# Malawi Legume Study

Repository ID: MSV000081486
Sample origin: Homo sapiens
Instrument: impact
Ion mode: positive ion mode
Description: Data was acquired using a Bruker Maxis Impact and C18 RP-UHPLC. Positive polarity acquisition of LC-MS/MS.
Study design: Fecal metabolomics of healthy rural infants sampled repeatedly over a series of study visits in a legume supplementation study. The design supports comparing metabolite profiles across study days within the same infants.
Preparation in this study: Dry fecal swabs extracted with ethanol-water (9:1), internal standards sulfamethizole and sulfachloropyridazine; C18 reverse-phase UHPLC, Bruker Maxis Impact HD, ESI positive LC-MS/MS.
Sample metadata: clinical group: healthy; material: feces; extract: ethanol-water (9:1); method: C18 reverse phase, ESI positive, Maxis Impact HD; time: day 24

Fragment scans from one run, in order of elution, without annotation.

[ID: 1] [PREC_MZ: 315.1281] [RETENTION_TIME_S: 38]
Ion m/z	Height (%)
315.1267	6
313.1708	8
275.1347	9
274.9695	6
264.9109	8
255.0631	8
243.0404	7
232.0514	9
215.1330	8
203.1091	22
195.0650	7
182.9969	7
182.0488	10
177.9151	6
168.9999	9
167.0174	11
153.0570	13
150.0627	13
149.0611	100
149.0363	7
135.0452	7
122.0289	10

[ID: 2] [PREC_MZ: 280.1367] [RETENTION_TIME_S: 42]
Ion m/z	Height (%)
269.9946	5
264.1003	5
262.1349	4
248.0945	6
237.9105	4
216.0723	9
198.0011	5
184.1474	6
152.0566	5
150.0608	16
137.0799	7
136.0752	100
130.0534	8
120.0528	6
118.0743	5
116.0717	52
116.0365	8
115.9536	6
109.1026	6
104.0516	7
91.0535	5
88.0321	5

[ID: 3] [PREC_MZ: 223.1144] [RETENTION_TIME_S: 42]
Ion m/z	Height (%)
216.9607	9
212.9983	6
206.1239	9
204.1008	8
203.0604	10
193.0018	7
188.9738	6
185.9249	7
184.9684	6
184.1519	8
176.1091	100
176.0791	18
171.0180	9
163.1001	7
158.0989	10
149.0192	7
147.0864	8
143.0758	12
130.0491	9
120.0816	20
119.0736	15
105.0716	7

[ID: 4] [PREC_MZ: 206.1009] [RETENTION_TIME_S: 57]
Ion m/z	Height (%)
206.0989	3
189.0742	12
188.0715	100
170.0564	3
159.0917	12
147.0636	2
146.0603	37
144.0806	11
143.0726	4
142.0666	4
132.0806	4
130.0644	3
118.0643	12

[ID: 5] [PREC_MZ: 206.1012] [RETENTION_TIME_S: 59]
Ion m/z	Height (%)
206.1037	2
189.0736	15
188.0712	100
170.0613	5
159.0925	6
147.0639	4
146.0613	28
144.0804	7
142.0668	3
132.0809	5
118.0655	9

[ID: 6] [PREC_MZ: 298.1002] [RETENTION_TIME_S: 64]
Ion m/z	Height (%)
298.0963	21
277.8622	8
273.1198	11
271.9748	10
270.9361	8
268.9742	11
265.9310	8
263.2370	7
257.2517	9
250.9418	10
245.9590	7
245.2231	10
233.0195	7
205.0120	8
187.1079	10
180.0162	10
163.0578	14
163.0059	7
136.0624	100
136.0351	8
123.1138	7
81.0729	12

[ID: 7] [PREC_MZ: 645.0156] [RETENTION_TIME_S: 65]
Ion m/z	Height (%)
645.0189	100
610.3206	51
600.1962	51
593.7759	70
593.3001	60
508.0406	58
507.3649	65
469.8649	49
454.8470	53
454.1119	60
449.2222	70
447.2221	77
404.4027	58
397.1557	65
395.2513	56
386.3998	56
375.7509	81
374.9894	51
278.9003	77
259.1125	44
252.9767	51
83.0194	58

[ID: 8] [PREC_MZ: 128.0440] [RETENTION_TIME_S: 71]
Ion m/z	Height (%)
117.0140	40
111.0811	29
98.9850	42
91.0439	29
87.9462	29
85.0401	53
84.9595	100
82.0655	40

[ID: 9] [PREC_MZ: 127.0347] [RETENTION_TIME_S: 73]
Ion m/z	Height (%)
124.0850	7
120.9827	13
109.0286	8
108.0394	10
106.0697	9
104.9732	8
102.9700	24
98.9844	9
86.0509	6
84.9599	100
84.0429	8
81.0703	9
81.0379	12

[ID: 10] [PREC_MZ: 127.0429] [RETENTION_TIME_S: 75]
Ion m/z	Height (%)
127.0400	100
120.9792	11
109.0268	5
108.0429	5
102.9733	13
84.9600	67
82.0289	6
81.0318	6

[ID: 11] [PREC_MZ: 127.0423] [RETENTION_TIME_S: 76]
Ion m/z	Height (%)
127.0390	100
120.9821	5
113.9643	4
105.0400	2
104.9723	3
102.9697	11
102.9514	3
99.0202	2
90.0191	4
85.9646	9
84.9591	40
81.0325	3

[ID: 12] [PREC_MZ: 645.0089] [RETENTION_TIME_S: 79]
Ion m/z	Height (%)
645.0172	100
605.0129	29
583.1537	29
558.5284	32
555.0628	37
533.7252	35
529.6762	28
507.4353	41
504.5257	35
494.9178	28
492.0046	32
423.9880	34
418.4591	29
406.9836	29
406.1521	30
383.8304	28
366.3803	39
352.8835	44
319.9196	29
298.8585	35
142.9455	29
138.0615	40

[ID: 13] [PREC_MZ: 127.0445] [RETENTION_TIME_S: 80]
Ion m/z	Height (%)
121.9857	8
109.0274	17
84.9599	100
83.0505	16

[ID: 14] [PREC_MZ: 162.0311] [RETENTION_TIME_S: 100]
Ion m/z	Height (%)
144.0496	73
139.9734	31
134.0584	39
117.9789	44
116.0491	100
108.9672	32
105.0290	37
99.0427	54

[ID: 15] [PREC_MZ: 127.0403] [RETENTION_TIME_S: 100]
Ion m/z	Height (%)
127.0396	100
109.0311	10
86.9687	13
85.9627	14
84.9606	23

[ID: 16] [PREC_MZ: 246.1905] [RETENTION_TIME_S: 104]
Ion m/z	Height (%)
229.2008	6
218.9914	7
212.1364	7
205.0134	6
202.0847	7
194.0714	8
191.0881	5
187.0912	10
183.0040	6
178.0251	11
132.1006	6
88.0188	6
87.1028	16
86.0960	100
84.0833	6

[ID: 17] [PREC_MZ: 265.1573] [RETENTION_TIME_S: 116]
Ion m/z	Height (%)
265.1539	44
263.1395	5
260.9468	4
245.0675	5
241.9882	5
240.9542	5
219.1429	11
201.0426	7
195.0193	5
194.8813	5
178.0617	17
177.0548	100
172.0071	6
166.0910	9
165.0928	6
152.0751	7
146.0328	13
145.0288	15
136.9285	5
120.0662	5
116.0693	7

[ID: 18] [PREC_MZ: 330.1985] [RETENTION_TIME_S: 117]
Ion m/z	Height (%)
327.8973	22
312.1815	36
309.9763	23
283.1011	19
274.1589	100
265.1293	23
257.2535	29
255.1479	29
237.9706	24
223.0349	19
211.1466	29
201.1181	21
183.1485	59
167.0618	19
156.0777	91
149.0568	22
141.0639	24
120.0793	20
118.0899	23
102.0529	19
98.0647	19
86.0957	86

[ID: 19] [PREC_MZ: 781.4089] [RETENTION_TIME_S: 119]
Ion m/z	Height (%)
781.4109	100
684.2455	12
608.3223	10
606.7197	10
595.2915	8
575.1351	9
553.2952	10
549.7432	12
520.8506	9
513.9009	8
505.3354	10
466.4387	9
458.0892	13
393.8785	8
367.2033	16
356.1958	13
355.2015	17
201.1227	11
199.1119	19
187.1080	44
172.1206	8
138.0519	8

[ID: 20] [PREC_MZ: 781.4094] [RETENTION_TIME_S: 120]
Ion m/z	Height (%)
781.4091	100
651.7625	4
635.6132	4
634.1618	4
610.1414	5
595.2908	6
553.3018	15
535.3162	5
510.1281	4
356.1958	7
355.1922	13
326.1703	5
283.1777	5
278.1463	4
268.1645	5
267.0574	4
201.1250	8
199.1099	6
187.1093	46
171.8913	4
169.1365	5
169.1012	6

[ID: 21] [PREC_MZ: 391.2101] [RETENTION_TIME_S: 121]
Ion m/z	Height (%)
367.2016	39
358.0086	10
356.9323	9
340.2119	9
338.1453	8
331.9222	9
317.8465	7
303.1825	12
300.9182	8
278.1595	8
255.1370	11
229.1223	22
205.0412	9
201.1224	32
199.1090	32
188.1067	15
187.1081	100
181.0978	27
172.1177	17
171.0959	9
167.0079	8
75.0650	8

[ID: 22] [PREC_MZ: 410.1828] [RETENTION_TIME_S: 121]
Ion m/z	Height (%)
410.1839	100
400.2157	10
393.2235	26
388.1862	16
387.4152	12
379.1242	9
375.1718	11
375.0927	9
374.6574	12
352.6577	11
343.9123	11
342.9415	15
326.2038	9
325.1200	11
322.9682	9
317.1485	10
313.0277	9
287.1118	12
213.0560	9
187.0716	11
156.1060	9
151.0395	9

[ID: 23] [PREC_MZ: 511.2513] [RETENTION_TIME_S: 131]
Ion m/z	Height (%)
486.2591	12
430.2319	9
386.2190	21
385.2121	90
367.2011	13
366.1422	13
289.1608	9
288.1478	15
270.1530	8
217.1181	8
205.0902	18
204.0871	100
199.1090	26
187.0782	9
186.0765	72
171.1091	24
144.0663	40
143.1178	12
127.0374	8
126.0531	20
96.0421	9
84.0489	20

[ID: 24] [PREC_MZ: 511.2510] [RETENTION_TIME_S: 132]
Ion m/z	Height (%)
486.2576	12
434.0183	5
386.2124	7
385.2088	59
367.1486	5
366.1444	13
288.1575	12
272.1555	5
266.0336	5
217.1234	7
205.0922	6
204.0880	100
191.1007	10
186.0750	50
171.1150	15
168.0660	6
146.0577	5
144.0680	13
143.1184	8
138.0569	12
126.0559	31
85.0291	5

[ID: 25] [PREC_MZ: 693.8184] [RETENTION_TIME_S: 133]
Ion m/z	Height (%)
690.3475	11
664.1991	12
656.3499	12
565.6011	10
560.6213	11
554.5541	13
532.2588	11
486.2440	12
416.0611	10
386.2055	18
385.2062	16
366.1400	22
361.9472	12
337.0987	21
289.1537	10
271.0370	11
213.1260	14
204.0865	100
201.0889	11
186.0762	36
144.0650	17
97.0302	17

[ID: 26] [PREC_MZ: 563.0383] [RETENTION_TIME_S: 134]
Ion m/z	Height (%)
561.2809	4
526.9828	4
516.3985	4
506.9810	5
488.9570	4
451.4293	5
429.1901	4
426.1696	5
408.9912	3
337.0988	5
330.8754	5
312.0364	3
311.0356	7
295.0123	19
294.0166	13
293.0143	100
292.9609	8
274.0897	5
199.1223	4
184.0763	3
156.0122	5
126.0525	3

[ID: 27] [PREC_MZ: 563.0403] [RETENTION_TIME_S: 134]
Ion m/z	Height (%)
561.3193	3
561.2624	2
497.0885	2
494.0063	3
471.4875	3
442.1689	2
439.2038	3
418.0857	2
405.7670	3
372.9559	3
361.1435	3
345.0023	4
313.0312	3
311.0229	5
295.0071	11
294.0145	10
293.0149	100
282.7096	3
271.0296	4
194.0433	2
156.0160	7
97.0354	3

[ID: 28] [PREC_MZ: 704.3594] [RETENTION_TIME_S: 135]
Ion m/z	Height (%)
704.3586	100
702.3748	17
643.9969	15
571.2872	7
501.8546	7
461.2339	9
432.1765	9
360.1943	15
316.1536	11
298.1755	12
293.0211	7
271.0344	11
233.1381	7
231.1260	7
230.1161	10
227.1022	9
227.0428	7
200.1126	8
169.1341	13
140.0688	9
138.0559	8
136.0832	12

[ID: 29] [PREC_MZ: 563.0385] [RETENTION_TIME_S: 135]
Ion m/z	Height (%)
534.5323	5
502.4070	6
454.7187	4
444.4593	6
394.8587	5
344.9987	12
344.9173	4
335.0383	6
320.8925	4
295.9818	4
295.0067	15
294.1360	4
294.0159	19
293.0128	100
277.0185	7
274.9379	4
271.0344	6
252.2894	4
242.1407	4
159.0470	4
157.0151	4
85.0261	4

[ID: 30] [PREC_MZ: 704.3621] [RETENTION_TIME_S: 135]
Ion m/z	Height (%)
704.3600	100
702.3727	22
644.0244	22
633.5284	14
612.4933	13
589.3046	17
535.9043	19
515.1914	11
455.2328	11
388.2276	11
363.0125	13
360.1921	14
334.9659	12
316.1663	11
271.0289	17
233.1207	11
227.1064	17
226.1104	14
201.1243	17
197.1297	11
186.0751	19
138.0536	13

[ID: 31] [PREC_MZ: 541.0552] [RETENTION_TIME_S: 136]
Ion m/z	Height (%)
500.2879	9
490.0828	7
475.2847	9
474.9685	8
469.0882	12
459.0462	7
438.5018	11
414.9717	8
328.0045	9
299.1673	7
293.8822	11
273.0368	14
272.0374	23
271.0309	100
270.9140	7
209.9521	7
195.1533	8
177.9756	7
159.0739	7
157.0177	9
156.0121	46
87.0462	8

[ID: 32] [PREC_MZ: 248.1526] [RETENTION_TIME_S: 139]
Ion m/z	Height (%)
248.1543	100
238.0683	11
230.2110	18
229.2055	32
225.0929	88
221.9654	13
215.0347	10
212.1779	15
210.1015	13
206.9408	11
195.0297	13
181.0696	13
156.1203	21
155.1174	55
147.0426	30
146.0340	10
131.0476	15
129.1359	16
119.0472	14
113.0733	17
112.1127	12
84.0832	18

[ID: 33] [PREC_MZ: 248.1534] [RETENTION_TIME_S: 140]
Ion m/z	Height (%)
248.1541	96
240.1355	6
229.2036	29
227.1480	12
226.0959	18
225.0909	100
210.0663	7
207.0061	5
182.0764	9
178.9957	5
163.0392	5
157.0453	7
156.1172	7
155.1186	17
147.0423	19
145.0346	9
131.0541	8
129.1397	18
119.0524	17
113.0753	7
112.1144	10
91.0314	5

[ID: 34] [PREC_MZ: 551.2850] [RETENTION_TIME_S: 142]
Ion m/z	Height (%)
551.2902	100
541.1498	8
527.1182	7
498.7797	8
453.2013	8
380.9625	8
371.6952	9
364.1184	10
347.8871	8
340.8723	8
325.0505	7
307.0580	11
267.0722	12
265.0509	9
243.0653	6
220.9290	7
186.1199	6
173.0520	7
171.1449	12
138.0543	8
135.0436	7
100.0777	6

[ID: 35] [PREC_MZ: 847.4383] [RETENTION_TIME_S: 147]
Ion m/z	Height (%)
847.4399	100
812.4263	11
767.9659	10
739.7053	10
603.3400	29
585.3272	12
577.8665	10
508.5582	10
492.2776	12
478.2628	9
472.2365	11
466.2695	11
454.2300	12
415.2575	11
385.2058	9
366.1361	12
355.1710	9
246.1223	17
245.1091	22
201.1219	40
185.1292	9
173.1276	24

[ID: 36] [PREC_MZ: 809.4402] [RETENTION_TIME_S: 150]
Ion m/z	Height (%)
809.4425	100
658.6166	5
595.3044	11
582.3368	6
581.3280	20
503.9735	5
427.2258	6
384.2340	7
384.2065	4
383.2315	11
367.1954	17
280.1677	7
252.1349	4
229.1101	6
227.0972	5
216.1431	9
215.1417	36
209.0926	4
201.1188	6
199.1139	19
171.1146	10
141.1026	9

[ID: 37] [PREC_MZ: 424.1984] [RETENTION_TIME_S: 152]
Ion m/z	Height (%)
424.1966	100
416.8748	12
394.0198	9
375.1863	9
360.9283	11
349.9354	8
331.2136	10
310.1457	7
297.0815	10
295.0806	7
288.1336	21
266.7766	7
256.9944	7
256.0675	10
255.1023	8
245.1288	11
225.0437	7
223.0163	7
201.0034	7
180.9966	9
163.0393	7
128.0702	9

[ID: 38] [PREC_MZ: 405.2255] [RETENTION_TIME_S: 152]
Ion m/z	Height (%)
383.2229	14
380.2000	18
368.1949	15
367.1935	40
313.1935	9
291.1677	16
266.9701	12
254.1385	8
229.1205	36
216.1436	14
215.1373	100
209.0925	15
201.1192	12
199.1107	26
180.1182	12
171.1129	20
171.0802	8
169.0990	10
153.1044	16
149.0590	12
143.1153	9
110.0694	11

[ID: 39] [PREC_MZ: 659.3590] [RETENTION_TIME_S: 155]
Ion m/z	Height (%)
629.2794	9
596.2181	12
513.2744	9
498.0630	12
431.0259	9
415.5086	9
387.2331	21
374.1891	20
368.8559	9
365.4532	9
352.9561	9
274.1536	13
273.1468	100
237.0873	10
213.1273	9
204.7645	9
201.1207	15
176.0935	17
171.1112	9
159.1051	13
158.0808	14
130.0683	12

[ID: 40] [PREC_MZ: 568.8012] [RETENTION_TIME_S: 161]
Ion m/z	Height (%)
567.2635	10
546.3124	15
545.2898	20
537.6577	10
531.5033	11
513.8775	10
504.2639	10
487.7749	11
479.2609	12
398.7979	10
366.1423	10
227.1767	28
204.0867	100
188.1154	11
187.1458	15
186.0773	91
181.1003	20
171.1117	11
168.0661	21
144.0674	21
138.0546	31
126.0523	30

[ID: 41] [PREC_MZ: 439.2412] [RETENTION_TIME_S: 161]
Ion m/z	Height (%)
439.2408	60
434.0552	4
431.2043	5
318.1866	5
295.2205	5
294.2156	7
293.2050	21
293.1763	4
292.2025	86
292.1572	7
278.9420	5
277.1815	5
275.1758	21
221.1255	9
218.1131	4
206.1182	13
205.1037	10
204.1026	52
176.0199	5
147.0438	100
129.1350	6
119.0456	8

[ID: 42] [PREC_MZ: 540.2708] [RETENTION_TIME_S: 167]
Ion m/z	Height (%)
540.2677	100
531.7717	14
475.5626	10
461.0109	9
437.3973	10
434.2372	10
402.6912	13
394.2320	28
377.8731	12
370.8756	11
356.9720	10
340.1873	10
334.2159	9
316.1498	11
275.1770	33
270.9327	10
205.1141	12
191.0694	13
174.1104	20
151.1080	12
147.0435	62
116.0746	10

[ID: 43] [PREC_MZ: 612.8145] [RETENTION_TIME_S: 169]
Ion m/z	Height (%)
610.5888	55
568.2144	46
558.7803	41
532.2826	78
530.6586	43
521.6756	45
512.3538	39
486.4745	54
482.4717	54
476.5066	41
442.2929	55
412.8604	39
340.9002	41
263.1441	39
250.9166	46
236.0114	77
204.0887	99
186.0816	100
184.9901	39
175.1064	38
144.0679	42
126.0554	43

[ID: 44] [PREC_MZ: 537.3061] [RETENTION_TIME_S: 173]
Ion m/z	Height (%)
537.3094	100
451.6941	10
431.0064	7
392.2011	7
391.2718	7
388.3746	7
373.2596	16
367.1616	7
356.2301	7
353.0184	7
339.3007	6
338.2212	9
290.6825	8
249.1037	7
249.0396	7
213.0874	6
207.0836	7
204.1145	11
196.1138	7
171.1537	33
147.0435	9
123.1157	9

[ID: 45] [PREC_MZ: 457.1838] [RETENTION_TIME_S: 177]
Ion m/z	Height (%)
433.0840	5
419.3432	5
397.7206	5
395.9902	6
391.0919	6
380.1268	5
347.4211	5
333.0985	22
333.0083	6
332.1004	100
315.0826	8
309.0425	10
293.0971	5
272.0798	6
271.0757	7
247.1129	6
204.0878	5
195.0062	6
165.0742	5
154.1066	6
136.0778	5
131.0817	5

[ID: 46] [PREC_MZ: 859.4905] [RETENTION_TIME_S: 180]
Ion m/z	Height (%)
859.4930	100
644.3860	11
643.3762	27
625.3727	9
544.3134	16
513.3016	9
512.3085	17
451.4355	8
447.2635	16
445.2333	15
397.2458	15
348.1748	10
304.1468	10
302.1859	10
296.1959	11
268.1958	10
247.1442	11
217.1166	16
204.0865	10
197.1279	48
170.1354	14
169.1323	9

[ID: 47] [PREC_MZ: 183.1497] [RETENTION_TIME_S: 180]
Ion m/z	Height (%)
183.1469	51
181.1261	4
173.0136	3
170.8229	5
165.1301	4
159.9695	15
159.0411	3
157.1401	3
156.1388	100
156.1148	2
139.9940	5
131.9726	10
126.0914	4
124.9754	5
116.0316	4
114.0556	3
113.9643	6
97.9694	10

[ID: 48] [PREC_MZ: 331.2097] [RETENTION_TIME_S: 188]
Ion m/z	Height (%)
331.2086	100
329.1871	7
322.0852	5
320.2684	4
317.1893	5
301.0579	4
297.8150	4
291.9713	4
284.9125	5
268.0406	5
266.0364	4
257.1097	12
253.1480	5
204.9707	4
194.1303	8
169.1036	4
164.0828	6
149.0602	10
146.9966	4
104.0447	4
103.9457	3
89.0610	4

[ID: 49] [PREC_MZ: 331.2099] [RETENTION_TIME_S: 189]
Ion m/z	Height (%)
331.2102	100
329.1969	11
321.1206	1
311.1348	1
308.9857	1
303.1938	2
287.1165	2
282.0652	2
273.1507	2
262.0172	1
258.0527	1
248.1240	1
239.1606	1
238.0646	2
214.0678	1
189.0784	2
186.1396	2
172.9412	1
164.0950	1
149.0586	4
126.0233	1
116.0691	1

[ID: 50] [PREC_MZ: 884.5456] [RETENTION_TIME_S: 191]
Ion m/z	Height (%)
884.5358	100
826.8631	9
811.0256	9
663.9025	12
659.3765	15
658.3805	32
622.3562	14
607.3721	10
596.5770	9
523.7808	9
516.7844	11
486.8698	9
443.8302	11
427.2139	9
426.2286	11
331.1684	10
330.1747	16
312.1984	14
294.1776	14
228.1320	13
199.1809	11
181.0959	11

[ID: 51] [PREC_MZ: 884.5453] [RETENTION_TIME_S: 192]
Ion m/z	Height (%)
884.5466	100
787.0320	8
774.7865	8
717.8621	8
693.3452	7
658.3692	17
542.0121	8
426.2440	9
410.6644	10
407.2607	8
406.8777	9
366.1429	7
353.1454	8
347.1947	12
329.1805	8
294.1731	14
294.1330	8
204.0924	26
200.1092	7
199.1073	17
181.0986	11
173.1136	9

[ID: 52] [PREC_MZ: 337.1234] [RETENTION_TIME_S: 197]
Ion m/z	Height (%)
331.2083	50
325.1405	29
304.1380	32
303.1274	99
286.1258	25
285.1262	100
269.8593	23
258.1280	23
257.1307	31
252.0798	23
233.9964	23
228.0950	30
215.1053	29
212.1018	35
208.9110	30
195.1195	23
192.1061	27
187.0537	25
175.0306	22
169.0365	28
115.1123	30
95.0856	23

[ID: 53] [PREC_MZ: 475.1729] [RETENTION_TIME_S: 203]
Ion m/z	Height (%)
465.0804	7
456.2126	8
426.2919	7
425.8372	10
420.9853	7
413.1592	7
320.0631	7
300.1397	17
299.1390	100
297.2946	7
284.1241	7
279.1485	8
272.1738	6
271.1438	7
258.1053	10
256.1257	7
225.1113	8
215.1036	8
212.1306	13
180.1001	9
142.9390	7
100.9935	7

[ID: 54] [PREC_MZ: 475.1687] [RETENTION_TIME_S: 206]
Ion m/z	Height (%)
475.1722	32
471.3982	6
454.9708	6
429.1709	6
409.4665	6
389.1354	6
337.1182	9
336.0978	7
307.0229	7
300.1471	17
299.1404	100
290.9358	7
258.1890	6
256.1216	6
226.1076	6
225.0986	12
217.1619	9
160.1140	6
139.1145	6
116.0687	10
115.9565	7
92.0195	6

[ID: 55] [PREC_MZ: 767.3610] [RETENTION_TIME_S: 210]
Ion m/z	Height (%)
765.3361	11
761.9717	10
665.2242	9
663.4835	12
652.9924	9
639.3025	9
609.8546	7
596.8858	7
592.3007	10
591.3171	24
562.2698	10
520.1942	19
519.1994	43
443.8881	8
441.4320	8
347.1856	7
344.1529	7
343.1652	100
337.1110	8
211.1226	9
180.1048	7
164.0736	9

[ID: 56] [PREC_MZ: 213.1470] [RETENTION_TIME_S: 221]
Ion m/z	Height (%)
213.1454	100
195.1395	6
190.9677	6
188.9679	6
185.1199	7
184.9315	6
180.1109	13
172.9491	6
171.0643	11
164.0777	11
162.0070	5
155.0129	5
152.9457	6
151.0441	6
149.9386	7
84.9582	10
84.0812	8
83.0234	8
81.0707	11

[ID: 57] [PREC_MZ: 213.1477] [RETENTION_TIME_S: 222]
Ion m/z	Height (%)
213.1475	100
195.1151	12
175.0004	7
174.0177	6
151.9164	8
150.0449	6
149.9376	5
144.0034	14
138.0523	7
125.9894	7
124.9701	5
119.9590	6
105.0047	9
94.0660	7
93.0701	6
91.0559	7
83.0217	5

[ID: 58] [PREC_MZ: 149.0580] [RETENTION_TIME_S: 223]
Ion m/z	Height (%)
149.0598	100
132.0020	5
126.9613	10
122.0210	12
105.0373	7
88.0155	6

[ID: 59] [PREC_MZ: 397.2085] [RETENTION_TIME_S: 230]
Ion m/z	Height (%)
395.2404	7
373.0230	8
372.4571	8
356.1880	10
318.1696	10
313.1801	9
291.2119	8
291.0713	7
274.1409	7
273.1349	25
272.1273	100
271.0954	9
263.0258	8
257.0905	9
244.9713	8
212.1074	20
171.1146	8
166.0829	8
159.0929	8
144.9978	8
123.0483	8
121.0600	9

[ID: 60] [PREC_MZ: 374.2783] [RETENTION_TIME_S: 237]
Ion m/z	Height (%)
374.2828	8
357.2715	5
356.2672	19
355.2650	100
338.2575	6
337.2509	8
313.2215	4
261.1838	3
247.1709	3
225.1680	4
213.1633	9
207.1337	3
199.1507	8
185.1313	4
175.1485	5
169.0999	3
159.1165	8
157.1037	4
153.0970	4
147.1135	4
145.0988	3
143.0888	6
